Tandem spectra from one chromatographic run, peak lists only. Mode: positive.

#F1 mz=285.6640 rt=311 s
dominant, over 50%: 260.1450	242.1349	233.1274	224.1225. major, 20 to 50%: 274.1586	272.1558	251.1405	215.1193	206.1110. minor, 5 to 20%: 81.0708.

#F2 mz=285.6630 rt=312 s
dominant, over 50%: 260.1457	224.1241. major, 20 to 50%: 274.1552	272.1572	263.1510	254.1385	251.1388	242.1345	233.1303	215.1175.

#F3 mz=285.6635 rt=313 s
dominant, over 50%: 233.1295	224.1230. major, 20 to 50%: 274.1534	272.1526	260.1445	251.1382	242.1338	215.1193	206.1137	197.1061.

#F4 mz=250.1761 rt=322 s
dominant, over 50%: 250.1734. minor, 5 to 20%: 246.1707	241.2974	226.1141	205.1051	203.1346	186.1029	171.0632	149.0114	123.0851.

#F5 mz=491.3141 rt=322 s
dominant, over 50%: 491.3155	489.3214	473.3093. major, 20 to 50%: 489.2696	453.2953	255.1723	191.1389	187.1461	177.1671	149.1313.

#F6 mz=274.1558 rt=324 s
dominant, over 50%: 264.1297	263.1487	260.1421	224.1228	206.1134. major, 20 to 50%: 259.1704	250.1387	233.1261	223.1096	215.1175.

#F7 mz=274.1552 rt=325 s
dominant, over 50%: 272.1519	263.1476	233.1296	224.1278. major, 20 to 50%: 260.1492	259.1772	251.1303	215.1163	187.0708	119.0836.

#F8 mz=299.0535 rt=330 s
dominant, over 50%: 299.0542. minor, 5 to 20%: 297.0813	269.0442	267.1227	257.2453	241.0415	236.0553	164.9896	147.0430	110.0733.

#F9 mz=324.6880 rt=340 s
dominant, over 50%: 313.1817. major, 20 to 50%: 322.1844	314.1784	313.6788	310.6796	301.6771	263.1460	254.1402	109.1009. minor, 5 to 20%: 303.1649.

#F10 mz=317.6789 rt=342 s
dominant, over 50%: 306.6696	306.1682	165.0909. major, 20 to 50%: 307.1789	303.6686	301.1778	295.1632	288.0381	265.1477	239.1280.

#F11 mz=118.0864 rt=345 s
dominant, over 50%: 118.0877. minor, 5 to 20%: 104.0203.

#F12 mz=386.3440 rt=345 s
dominant, over 50%: 367.3318	350.3033. major, 20 to 50%: 368.3351. minor, 5 to 20%: 386.3477	371.2560	353.2477	351.3126	235.1600	173.1291	107.0877.

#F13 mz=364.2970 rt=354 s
dominant, over 50%: 364.2953. major, 20 to 50%: 362.3009	291.2819. minor, 5 to 20%: 347.3028	340.7500	321.3146	298.2081	292.2847	277.1873	226.1239.

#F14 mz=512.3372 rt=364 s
dominant, over 50%: 512.3366. trace, up to 5%: 510.3130	509.3088	494.3284	476.3034	411.3035	364.2311	214.1607	192.1103	161.1315.

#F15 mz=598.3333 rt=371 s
dominant, over 50%: 208.0594. major, 20 to 50%: 190.0511	162.0547. minor, 5 to 20%: 596.3250	575.2900	548.2991	503.3059	457.3744	457.2563	209.0646.

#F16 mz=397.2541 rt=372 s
dominant, over 50%: 397.2558. minor, 5 to 20%: 395.2290	123.1156. trace, up to 5%: 366.6847	349.1300	307.1881	280.2574	245.2054	224.0714	105.0677.

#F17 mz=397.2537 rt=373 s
dominant, over 50%: 397.2529. minor, 5 to 20%: 395.2902	395.1837	264.1281	215.1781	169.0997	163.1150	119.0836	114.0647	81.0699.

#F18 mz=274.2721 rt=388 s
dominant, over 50%: 274.2694	256.2643. major, 20 to 50%: 224.1358. minor, 5 to 20%: 258.2321	247.1762	236.1402	233.1271	215.1173	187.0912	172.1092.

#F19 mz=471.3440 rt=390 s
dominant, over 50%: 469.3274. major, 20 to 50%: 455.3158	453.3353	451.3225	423.3240	189.1641	187.1472	175.1484	173.1325	95.0827.

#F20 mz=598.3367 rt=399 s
dominant, over 50%: 208.0593. major, 20 to 50%: 355.2601	190.0484	162.0537. minor, 5 to 20%: 580.3217	562.3231	373.2679	356.2650	299.2547	209.0626.

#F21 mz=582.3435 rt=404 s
dominant, over 50%: 192.0642	146.0597. major, 20 to 50%: 174.0568. minor, 5 to 20%: 580.4382	580.3582	579.3243	208.0549	193.0642	147.0628	105.0712.

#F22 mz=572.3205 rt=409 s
dominant, over 50%: 299.2575. major, 20 to 50%: 572.3207. minor, 5 to 20%: 570.3076	554.3043	536.3049	518.2878	300.2602	274.0674	220.0344	83.0869.

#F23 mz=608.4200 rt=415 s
dominant, over 50%: 608.4202	449.2574	357.2782. major, 20 to 50%: 431.2469	413.2374. minor, 5 to 20%: 450.2615	447.2462	432.2553	417.2536	358.2787.

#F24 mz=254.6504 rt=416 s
dominant, over 50%: 234.1351	225.1341. major, 20 to 50%: 246.1479	216.1319	197.1009	144.0580. minor, 5 to 20%: 178.0869	170.0781	145.1001	107.0849.

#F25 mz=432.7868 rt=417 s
dominant, over 50%: 431.2433	421.2810	413.2409	412.7729	412.2731	403.2661	357.2776. major, 20 to 50%: 414.3174	414.2361	358.2787.

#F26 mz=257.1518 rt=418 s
dominant, over 50%: 246.1474	234.1363	225.1313. major, 20 to 50%: 255.1499	243.1463	237.1429	216.1301. minor, 5 to 20%: 242.1413	235.1419	170.0802.

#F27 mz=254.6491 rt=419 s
dominant, over 50%: 234.1329	225.1288. major, 20 to 50%: 237.1421	237.0950	233.1257	197.1091	178.0897	168.0794	107.0846	92.0023.

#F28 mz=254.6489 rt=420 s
dominant, over 50%: 234.1365	225.1341	216.1278. major, 20 to 50%: 233.9716	233.1240	197.0994	134.0431	123.0537	121.0993	83.0830.

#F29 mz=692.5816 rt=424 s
dominant, over 50%: 300.2867	282.2778. major, 20 to 50%: 301.2923. minor, 5 to 20%: 302.2911	283.2804	252.2665. trace, up to 5%: 357.2799	284.2863	265.2687	264.2698.

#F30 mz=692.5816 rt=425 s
dominant, over 50%: 300.2882	282.2768. major, 20 to 50%: 283.2779. minor, 5 to 20%: 690.4253	459.2496	357.2829	302.2978	301.2902	264.2681. trace, up to 5%: 327.1930.

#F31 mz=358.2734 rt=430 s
dominant, over 50%: 358.2766	157.0984	147.1155	131.0841. major, 20 to 50%: 229.1570	199.1461	149.0948	135.1145	121.1027	91.0512.

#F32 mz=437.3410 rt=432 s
dominant, over 50%: 299.2574. minor, 5 to 20%: 437.3394	422.2646	300.2615	268.2626. trace, up to 5%: 423.2668	379.2181	216.0624	159.1177	155.0086.

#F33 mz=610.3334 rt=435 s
dominant, over 50%: 610.3389	337.2739. major, 20 to 50%: 556.3031	176.0909	158.0791	122.0609. minor, 5 to 20%: 557.3091	538.2875	294.0694	140.0692.

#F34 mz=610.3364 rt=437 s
dominant, over 50%: 610.3317	337.2711	158.0801. major, 20 to 50%: 556.2941	338.2768	176.0927	140.0703. minor, 5 to 20%: 589.3112	557.3111	220.0355.

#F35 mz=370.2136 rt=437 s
dominant, over 50%: 347.1994. major, 20 to 50%: 368.2582	358.7072	356.1978	354.3037	351.2514	347.6967	177.0070	158.9950. minor, 5 to 20%: 85.0312.

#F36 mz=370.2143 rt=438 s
dominant, over 50%: 358.7012	347.6962	347.1997. major, 20 to 50%: 354.2997	351.2523	349.6970	338.2065	309.2920	306.2912	177.0067.

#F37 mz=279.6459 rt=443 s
dominant, over 50%: 184.0735	104.1080. major, 20 to 50%: 240.0959	210.9658	124.9996	112.9927	95.0897	78.0518. minor, 5 to 20%: 267.7193	86.0979.

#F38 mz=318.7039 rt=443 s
dominant, over 50%: 307.6981	307.1960. major, 20 to 50%: 316.2028	306.1760	295.1699. minor, 5 to 20%: 308.1995	283.1620	266.1700	248.1568	97.9901.

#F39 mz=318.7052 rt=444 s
dominant, over 50%: 307.1969. major, 20 to 50%: 315.1897	307.6976	295.6918	295.1663. minor, 5 to 20%: 316.7015	306.1687	304.6882	296.1930	248.1554.

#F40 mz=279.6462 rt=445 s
dominant, over 50%: 184.0692	104.1087. major, 20 to 50%: 257.9223	240.0985	198.9678	167.0509	154.9412	129.0885	118.9240	112.9901.

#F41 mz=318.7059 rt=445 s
dominant, over 50%: 307.1976. major, 20 to 50%: 307.7035	306.1840	283.1553	266.1717. minor, 5 to 20%: 316.7066	308.1957	304.6997	295.1638	286.6828.

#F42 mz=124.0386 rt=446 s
dominant, over 50%: 124.0387. trace, up to 5%: 113.9655.

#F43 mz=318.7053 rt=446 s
dominant, over 50%: 307.7025	307.1956. major, 20 to 50%: 316.2019	295.6928	295.1679. minor, 5 to 20%: 315.1973	306.1798	303.6852	248.1595	173.1342.

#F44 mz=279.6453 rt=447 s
dominant, over 50%: 184.0705. major, 20 to 50%: 278.1386	109.1001	104.1051	97.9436. minor, 5 to 20%: 191.1004	162.9476	159.1105	112.9901	86.1004.

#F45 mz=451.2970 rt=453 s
dominant, over 50%: 313.2722. minor, 5 to 20%: 451.2946	436.2824	393.2396	314.2745	282.2788	179.0484. trace, up to 5%: 437.2851	216.0577	155.0077.

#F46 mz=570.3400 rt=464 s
dominant, over 50%: 570.3408	516.3079. major, 20 to 50%: 517.3104	276.0604	176.0908	158.0800	122.0592. minor, 5 to 20%: 534.3200	313.2712	220.0339.

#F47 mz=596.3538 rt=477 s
dominant, over 50%: 596.3507	542.3250	158.0803. major, 20 to 50%: 543.3271	302.1584	301.1502	276.0619	220.0356	176.0930	122.0592.

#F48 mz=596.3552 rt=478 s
dominant, over 50%: 596.3589	542.3232	301.1516. major, 20 to 50%: 220.0359	176.0891	158.0802	122.0596. minor, 5 to 20%: 594.3392	276.0675	180.1006.

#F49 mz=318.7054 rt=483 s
dominant, over 50%: 317.2048. major, 20 to 50%: 307.1965	295.6874	247.1451	239.1577. minor, 5 to 20%: 298.1954	246.1431	217.1609	145.1001	143.0843.

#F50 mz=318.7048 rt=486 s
dominant, over 50%: 315.1947	306.1895. major, 20 to 50%: 315.6961	306.6908	304.1867	303.6810	294.6809. minor, 5 to 20%: 317.2040	265.1663	256.1603.

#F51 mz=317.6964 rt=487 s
dominant, over 50%: 315.6956	315.1967	306.6913	306.1906. major, 20 to 50%: 308.1928	303.6882	294.6868. minor, 5 to 20%: 306.8975	295.1964	256.1523.

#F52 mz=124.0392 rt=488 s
dominant, over 50%: 124.0383. trace, up to 5%: 90.9495.

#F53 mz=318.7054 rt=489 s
dominant, over 50%: 315.1927	306.1899. major, 20 to 50%: 315.6982	306.6908	303.6840	294.6791. minor, 5 to 20%: 299.1690	298.1879	161.1316	123.1149.

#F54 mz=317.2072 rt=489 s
dominant, over 50%: 317.2093	315.1952. major, 20 to 50%: 306.1883	294.6790. minor, 5 to 20%: 306.6960	304.7036	303.6890	286.1703	196.0657	187.1504.

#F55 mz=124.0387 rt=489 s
dominant, over 50%: 124.0391. trace, up to 5%: 113.9641.

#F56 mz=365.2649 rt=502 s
dominant, over 50%: 365.2635. minor, 5 to 20%: 363.3387	363.2889	363.2460	363.2183	345.3194	345.2824	163.0751	123.0421. trace, up to 5%: 149.1091.

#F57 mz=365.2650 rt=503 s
dominant, over 50%: 365.2640. minor, 5 to 20%: 363.3310	363.2816	363.2496	347.3177	345.3294	343.1745	149.1069	123.0433	123.0268.

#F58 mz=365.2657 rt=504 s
dominant, over 50%: 365.2642. major, 20 to 50%: 363.3304	363.2494. minor, 5 to 20%: 363.2912	363.2097	345.3233	345.2760	163.0736	149.1089	123.0444.

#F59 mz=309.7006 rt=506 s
dominant, over 50%: 298.1932	239.1561. major, 20 to 50%: 307.1936	299.7018	298.6920	295.6878	248.1599	240.1567	231.1543. minor, 5 to 20%: 296.1871.

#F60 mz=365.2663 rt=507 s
dominant, over 50%: 365.2662. major, 20 to 50%: 363.3358	363.2865	363.2519. minor, 5 to 20%: 363.2102	346.3265	345.3254	345.2702	149.1050	123.0444.

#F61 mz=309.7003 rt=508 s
dominant, over 50%: 298.1910	239.1552. major, 20 to 50%: 307.1937	299.1906	298.6967	295.6864	286.6888. minor, 5 to 20%: 307.7057	230.1502	109.1004.

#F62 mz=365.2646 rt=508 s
dominant, over 50%: 365.2638	363.2498	345.2751. major, 20 to 50%: 363.3342	363.2877	163.0726	123.0428. minor, 5 to 20%: 346.2823	149.1058	149.0591.

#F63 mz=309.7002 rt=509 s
dominant, over 50%: 298.6961	298.1924	239.1543. major, 20 to 50%: 307.6951	307.1967	299.1927	296.1903	287.6893	248.1607	231.1588.

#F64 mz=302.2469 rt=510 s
dominant, over 50%: 292.1925. major, 20 to 50%: 292.6942	97.9924. minor, 5 to 20%: 302.2481	293.2011	291.1631	201.1581	154.9448	136.9320	88.0426.

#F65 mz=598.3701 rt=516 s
dominant, over 50%: 598.3730	544.3369	176.0907	158.0803	122.0587. major, 20 to 50%: 545.3406	220.0349. minor, 5 to 20%: 341.2990	283.2651	140.0693.

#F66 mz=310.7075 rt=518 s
dominant, over 50%: 299.1976	292.2631. major, 20 to 50%: 299.7016	240.1608. minor, 5 to 20%: 293.2659	278.1600	266.1487	257.1425	249.1651	231.1552.

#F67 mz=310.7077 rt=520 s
dominant, over 50%: 299.2014	292.2640. major, 20 to 50%: 308.2018	299.7000	249.1671	240.1619	231.1561. minor, 5 to 20%: 308.7049	266.1511	256.1604.

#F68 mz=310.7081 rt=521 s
dominant, over 50%: 299.2010	292.2620. major, 20 to 50%: 299.7001	297.6864	297.1871	249.1694	247.1533	240.1631. minor, 5 to 20%: 298.1934	231.1551.

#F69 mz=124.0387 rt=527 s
dominant, over 50%: 124.0396. trace, up to 5%: 113.9551.

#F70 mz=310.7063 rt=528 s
dominant, over 50%: 299.7018	299.2003	292.2608	238.1439. major, 20 to 50%: 297.1801	294.6824	266.1494	249.1695	240.1623	81.0692.

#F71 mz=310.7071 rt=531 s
dominant, over 50%: 299.1987	297.1904	240.1603. major, 20 to 50%: 308.2056	306.1879	299.6999	297.6864	295.1842	292.2645	238.1443.

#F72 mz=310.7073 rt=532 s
dominant, over 50%: 298.1931. major, 20 to 50%: 307.1990	299.7011	298.6928. minor, 5 to 20%: 308.2100	299.1997	297.1852	292.2611	248.1639	239.1510.

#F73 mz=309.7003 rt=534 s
dominant, over 50%: 298.6940	298.1920. major, 20 to 50%: 307.7029	287.1854	248.1600	239.1548	230.1521. minor, 5 to 20%: 307.1971	299.1941	97.9945.

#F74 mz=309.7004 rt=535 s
dominant, over 50%: 298.1919. major, 20 to 50%: 307.1964	298.6946	248.1601	239.1536. minor, 5 to 20%: 301.1465	296.1913	257.1656	230.1478	97.9920.

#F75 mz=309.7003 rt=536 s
dominant, over 50%: 298.1940. major, 20 to 50%: 307.1974	298.6929	286.6860	248.1604	239.1565. minor, 5 to 20%: 307.6988	295.6892	257.1678	230.1479.

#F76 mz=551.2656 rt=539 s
dominant, over 50%: 551.2654. minor, 5 to 20%: 523.2668. trace, up to 5%: 536.2448	524.2751	495.2817	451.2506	449.2342	423.2552	408.2292	407.2230.

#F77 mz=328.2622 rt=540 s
dominant, over 50%: 326.3726	298.1933. major, 20 to 50%: 328.2650	298.6929. minor, 5 to 20%: 307.1977	239.1534	186.2216	173.1325	133.1026	95.0866.

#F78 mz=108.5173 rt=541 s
dominant, over 50%: 96.0100	86.0076. major, 20 to 50%: 99.1265	87.0037	85.0350.

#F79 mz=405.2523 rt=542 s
dominant, over 50%: 405.2499	349.1892. major, 20 to 50%: 403.2773	188.0994. minor, 5 to 20%: 403.2290	373.1946	350.1916	311.2316	203.1144	145.1017.

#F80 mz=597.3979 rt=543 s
dominant, over 50%: 421.3633	403.3562	123.0442. major, 20 to 50%: 544.3707	525.3655	445.3643	404.3623	304.0967. minor, 5 to 20%: 595.4249	427.3575.

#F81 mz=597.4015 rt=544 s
dominant, over 50%: 421.3677	403.3565	374.2573	123.0450. major, 20 to 50%: 422.3694	404.3587	374.7569	337.1988	322.1055	193.0625.

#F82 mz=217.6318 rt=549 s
dominant, over 50%: 206.1239	197.1181	167.0208	149.0112	131.0009. minor, 5 to 20%: 206.0853	192.1190	174.1089	165.0394	81.0722.

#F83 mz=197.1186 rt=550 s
dominant, over 50%: 149.0115	131.0002. major, 20 to 50%: 167.0218. minor, 5 to 20%: 175.1496	165.1654	163.1453	122.1057	119.0890	109.1022	93.0723.

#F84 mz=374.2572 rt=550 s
dominant, over 50%: 374.2571. major, 20 to 50%: 337.2025. minor, 5 to 20%: 263.2348	243.1400	206.1266	197.1222	149.0094	131.0011	112.0279	81.0720.

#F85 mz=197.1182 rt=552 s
dominant, over 50%: 197.1169	167.0212	149.0118	131.0005. minor, 5 to 20%: 175.1486	149.1316	137.1335	135.1155	123.1151	81.0737.

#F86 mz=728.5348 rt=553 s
dominant, over 50%: 377.2650	374.2572. major, 20 to 50%: 551.3957	374.7589. minor, 5 to 20%: 552.3969	551.8986	378.2693	375.2618	337.2038. trace, up to 5%: 243.1427.

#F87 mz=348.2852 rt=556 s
dominant, over 50%: 348.2859. minor, 5 to 20%: 343.1195	341.1706	337.2016	319.1853	294.1379	275.0999	180.1113	176.1400	119.0839.

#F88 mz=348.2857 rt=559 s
dominant, over 50%: 348.2838. minor, 5 to 20%: 337.2064	235.0979	229.1543	215.1086	206.1198	201.1657	192.1552	107.0917	86.9068.

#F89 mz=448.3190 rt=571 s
dominant, over 50%: 448.3214	138.0903	121.0653. major, 20 to 50%: 431.2640	405.2828	201.1619	183.0402	155.0097	145.0975	107.0830.

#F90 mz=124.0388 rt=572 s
dominant, over 50%: 124.0378. minor, 5 to 20%: 84.9597.

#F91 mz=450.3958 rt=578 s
dominant, over 50%: 389.3396	137.0590. minor, 5 to 20%: 412.3065	390.3416	196.1964	183.0390	138.0618	121.0659. trace, up to 5%: 189.1257	133.0987.

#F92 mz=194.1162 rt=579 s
dominant, over 50%: 135.0444. major, 20 to 50%: 185.0251	136.0463. minor, 5 to 20%: 190.9866	132.9496	130.9964.

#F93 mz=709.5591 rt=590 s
dominant, over 50%: 379.2812	353.2651. minor, 5 to 20%: 380.2821	354.2673	350.2710	349.2652. trace, up to 5%: 707.5264	707.4894	381.2835	355.2698.

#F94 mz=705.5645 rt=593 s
dominant, over 50%: 379.2802	349.2702. major, 20 to 50%: 353.2648. minor, 5 to 20%: 380.2849	350.2738	184.0726. trace, up to 5%: 703.5616	703.4900	351.2783.

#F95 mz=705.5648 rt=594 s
dominant, over 50%: 349.2699. major, 20 to 50%: 379.2798. minor, 5 to 20%: 380.2834	353.2647	350.2744	184.0719. trace, up to 5%: 703.5745.

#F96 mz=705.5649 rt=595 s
dominant, over 50%: 349.2700. major, 20 to 50%: 379.2811. minor, 5 to 20%: 380.2845	353.2623	350.2734	184.0727. trace, up to 5%: 703.5746	351.2798	345.2398.

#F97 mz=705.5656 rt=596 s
dominant, over 50%: 349.2708. major, 20 to 50%: 379.2800	350.2734. minor, 5 to 20%: 703.5714	353.2641	345.2406	184.0728. trace, up to 5%: 380.2873	351.2841	349.2121.

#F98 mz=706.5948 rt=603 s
dominant, over 50%: 350.3006. major, 20 to 50%: 379.2801	351.3038	184.0716. minor, 5 to 20%: 704.5725	703.5736	380.2805	349.2708. trace, up to 5%: 703.4688	703.4278.

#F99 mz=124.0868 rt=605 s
dominant, over 50%: 124.0882. minor, 5 to 20%: 99.9469	80.0504.

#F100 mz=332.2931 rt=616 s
dominant, over 50%: 332.2911. minor, 5 to 20%: 330.3192	330.2049	241.1909	204.1346	166.9788	161.1375	123.0448	122.0975	115.0608.

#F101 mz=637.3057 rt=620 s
dominant, over 50%: 637.3029. major, 20 to 50%: 581.2435. minor, 5 to 20%: 582.2430	525.1797	393.0842	337.0213. trace, up to 5%: 394.0865	338.0243	239.0449	147.1167.

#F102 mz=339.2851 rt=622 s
dominant, over 50%: 339.2839	337.2677. trace, up to 5%: 307.2660	303.7426	279.2466	261.2233	201.1611	123.1155	95.0894	83.0897.

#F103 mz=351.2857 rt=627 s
dominant, over 50%: 351.2855. minor, 5 to 20%: 349.2724	179.1443. trace, up to 5%: 349.1877	345.2289	265.2137	199.1497	123.1141	123.0817	77.0061.

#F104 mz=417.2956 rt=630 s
dominant, over 50%: 417.2965	177.0904. major, 20 to 50%: 399.2896. minor, 5 to 20%: 403.3560	371.2525	225.0371	191.1064	163.0739	137.0583	123.1180.

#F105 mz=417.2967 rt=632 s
dominant, over 50%: 417.2984. major, 20 to 50%: 177.0882	137.0585. minor, 5 to 20%: 403.3495	402.3369	401.3343	399.2933	191.1034	163.0779	123.0446.

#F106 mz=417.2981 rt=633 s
dominant, over 50%: 417.2952. major, 20 to 50%: 403.3589	177.0909	137.0602	123.0448. minor, 5 to 20%: 415.2655	401.3476	400.3328	399.2946	219.0976.

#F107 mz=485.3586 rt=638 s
dominant, over 50%: 485.3591	483.3418. minor, 5 to 20%: 482.3617. trace, up to 5%: 483.5710	453.2886	398.2375	397.2234	221.0978	123.1172	104.0814.

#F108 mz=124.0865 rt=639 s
dominant, over 50%: 124.0863. trace, up to 5%: 106.0317.

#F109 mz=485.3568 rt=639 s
dominant, over 50%: 485.3564	483.3439. minor, 5 to 20%: 482.4004	482.3531	482.2871. trace, up to 5%: 443.2870	438.4072	352.3248	267.1087	145.0253.

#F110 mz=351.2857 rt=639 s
dominant, over 50%: 349.2685. major, 20 to 50%: 351.2839.

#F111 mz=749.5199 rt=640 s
dominant, over 50%: 749.5166. minor, 5 to 20%: 747.5514	747.5004	746.5795	746.5266	746.4718	435.2687	390.2918	387.7760	341.3058.

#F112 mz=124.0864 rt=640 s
dominant, over 50%: 124.0869. major, 20 to 50%: 124.0392. minor, 5 to 20%: 123.0939. trace, up to 5%: 123.0518.

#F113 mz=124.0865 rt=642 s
dominant, over 50%: 124.0874. trace, up to 5%: 80.0535.

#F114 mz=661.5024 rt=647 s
dominant, over 50%: 661.5018. minor, 5 to 20%: 659.4778	658.4680	365.2657	338.2381	337.2346. trace, up to 5%: 658.5085	643.3906	348.2623	184.0724.

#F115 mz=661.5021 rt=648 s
dominant, over 50%: 661.5014. major, 20 to 50%: 337.2354. minor, 5 to 20%: 659.4836	338.2357. trace, up to 5%: 659.4212	658.5099	658.4681	607.3922	383.1395	348.2589.

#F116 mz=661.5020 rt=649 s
dominant, over 50%: 661.5007. major, 20 to 50%: 337.2367. minor, 5 to 20%: 659.4857	659.4196	658.4688	347.2568. trace, up to 5%: 642.5571	349.2784	338.2433	279.2285.

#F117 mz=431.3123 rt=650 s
dominant, over 50%: 431.3116. minor, 5 to 20%: 429.3231. trace, up to 5%: 429.3652	417.2528	414.3489	377.2185	375.2231	292.9292	190.0350	159.0938.

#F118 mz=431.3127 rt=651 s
dominant, over 50%: 431.3123. minor, 5 to 20%: 429.2837. trace, up to 5%: 416.2435	415.2350	311.2934	299.2465	231.1513	206.1231	149.0615	81.0733.

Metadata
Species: Mus musculus
Mass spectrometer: maXis
Preparation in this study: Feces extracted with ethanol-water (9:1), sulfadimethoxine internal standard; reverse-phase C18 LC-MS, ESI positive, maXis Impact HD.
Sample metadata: time: 2 months; antibiotics: none; extract: ethanol-water (9:1); strain: C57Bl/6; method: reverse phase C18, ESI positive, maXis Impact HD; material: feces; treatment: normal chow diet
Study: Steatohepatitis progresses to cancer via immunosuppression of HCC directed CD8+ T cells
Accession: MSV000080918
